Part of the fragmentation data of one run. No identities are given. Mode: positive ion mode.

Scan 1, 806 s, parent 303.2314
[(285.192 m/z, 100)|(257.215 m/z, 24)|(98.988 m/z, 22)|(121.128 m/z, 19)|(123.073 m/z, 17)|(243.122 m/z, 17)|(81.112 m/z, 17)|(229.117 m/z, 16)|(107.077 m/z, 16)|(149.053 m/z, 15)|(213.215 m/z, 14)|(203.139 m/z, 13)|(143.084 m/z, 13)|(109.093 m/z, 12)]

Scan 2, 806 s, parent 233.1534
[(233.150 m/z, 100)|(218.095 m/z, 30)|(56.962 m/z, 17)|(120.969 m/z, 12)|(215.158 m/z, 10)|(149.080 m/z, 9)|(109.044 m/z, 9)|(191.172 m/z, 9)|(145.013 m/z, 9)|(163.074 m/z, 9)|(177.072 m/z, 9)|(173.121 m/z, 9)|(95.098 m/z, 8)|(69.057 m/z, 8)]

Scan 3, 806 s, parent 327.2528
[(99.014 m/z, 100)|(232.993 m/z, 32)|(251.028 m/z, 21)|(174.914 m/z, 20)|(152.966 m/z, 15)|(309.064 m/z, 15)|(57.064 m/z, 14)|(95.077 m/z, 13)|(229.070 m/z, 8)|(291.292 m/z, 8)|(122.989 m/z, 8)|(137.031 m/z, 8)|(97.116 m/z, 8)|(67.010 m/z, 7)]

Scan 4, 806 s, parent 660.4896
[(89.017 m/z, 100)|(133.136 m/z, 90)|(177.026 m/z, 40)|(85.071 m/z, 31)|(504.068 m/z, 22)|(587.132 m/z, 22)|(465.010 m/z, 20)|(274.271 m/z, 20)|(559.302 m/z, 19)|(330.913 m/z, 17)|(643.570 m/z, 17)|(512.528 m/z, 17)|(304.030 m/z, 16)|(643.124 m/z, 16)]

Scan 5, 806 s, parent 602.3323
[(119.111 m/z, 100)|(120.043 m/z, 55)|(390.287 m/z, 39)|(216.174 m/z, 30)|(123.050 m/z, 15)|(121.067 m/z, 15)|(586.290 m/z, 14)|(463.127 m/z, 12)|(140.957 m/z, 11)|(145.105 m/z, 10)|(242.046 m/z, 10)|(353.002 m/z, 9)|(171.132 m/z, 9)|(558.344 m/z, 8)]

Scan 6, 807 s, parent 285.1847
[(144.018 m/z, 100)|(268.888 m/z, 89)|(141.982 m/z, 88)|(267.096 m/z, 76)|(143.005 m/z, 75)|(99.049 m/z, 71)|(88.103 m/z, 65)|(160.001 m/z, 61)|(56.912 m/z, 60)|(95.118 m/z, 53)|(55.003 m/z, 51)|(123.096 m/z, 49)|(85.058 m/z, 46)|(81.056 m/z, 44)]

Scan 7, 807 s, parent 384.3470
[(119.059 m/z, 100)|(120.070 m/z, 66)|(84.988 m/z, 50)|(284.192 m/z, 46)|(202.079 m/z, 30)|(102.095 m/z, 27)|(56.975 m/z, 25)|(123.068 m/z, 25)|(58.902 m/z, 21)|(366.322 m/z, 18)|(197.076 m/z, 18)|(334.858 m/z, 18)|(198.118 m/z, 18)|(227.186 m/z, 17)]

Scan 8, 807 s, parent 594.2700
[(119.111 m/z, 100)|(133.053 m/z, 62)|(183.907 m/z, 25)|(577.152 m/z, 17)|(390.185 m/z, 16)|(147.125 m/z, 10)|(559.859 m/z, 10)|(327.206 m/z, 10)|(142.980 m/z, 9)|(505.224 m/z, 9)|(136.044 m/z, 9)|(566.275 m/z, 8)|(576.325 m/z, 8)|(220.909 m/z, 8)]

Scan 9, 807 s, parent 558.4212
[(133.050 m/z, 100)|(89.069 m/z, 87)|(119.068 m/z, 33)|(84.958 m/z, 24)|(88.043 m/z, 23)|(176.933 m/z, 22)|(58.962 m/z, 22)|(71.034 m/z, 18)|(123.120 m/z, 17)|(86.951 m/z, 17)|(540.143 m/z, 15)|(415.416 m/z, 15)|(184.075 m/z, 15)|(415.067 m/z, 14)]

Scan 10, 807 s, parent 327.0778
[(238.962 m/z, 100)|(221.106 m/z, 78)|(224.970 m/z, 37)|(98.917 m/z, 32)|(56.979 m/z, 20)|(123.104 m/z, 18)|(234.036 m/z, 16)|(81.060 m/z, 14)|(97.025 m/z, 12)|(95.123 m/z, 12)|(216.121 m/z, 11)|(73.044 m/z, 11)|(251.816 m/z, 11)|(154.004 m/z, 10)]

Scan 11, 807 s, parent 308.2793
[(58.955 m/z, 100)|(221.098 m/z, 92)|(114.934 m/z, 74)|(84.993 m/z, 70)|(56.917 m/z, 56)|(123.080 m/z, 53)|(175.080 m/z, 29)|(253.135 m/z, 29)|(109.088 m/z, 26)|(193.195 m/z, 22)|(207.055 m/z, 21)|(165.011 m/z, 20)|(179.081 m/z, 20)|(83.095 m/z, 19)]

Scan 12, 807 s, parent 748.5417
[(89.024 m/z, 100)|(132.964 m/z, 62)|(85.103 m/z, 45)|(176.958 m/z, 24)|(452.704 m/z, 22)|(559.288 m/z, 20)|(675.967 m/z, 19)|(652.903 m/z, 19)|(350.061 m/z, 18)|(739.780 m/z, 17)|(424.742 m/z, 16)|(80.982 m/z, 16)|(221.241 m/z, 16)|(165.005 m/z, 16)]

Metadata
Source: Homo sapiens
MS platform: Orbitrap Eclipse
Material: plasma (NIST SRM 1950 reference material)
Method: MS/MS in quadrupole linear ion trap
Study: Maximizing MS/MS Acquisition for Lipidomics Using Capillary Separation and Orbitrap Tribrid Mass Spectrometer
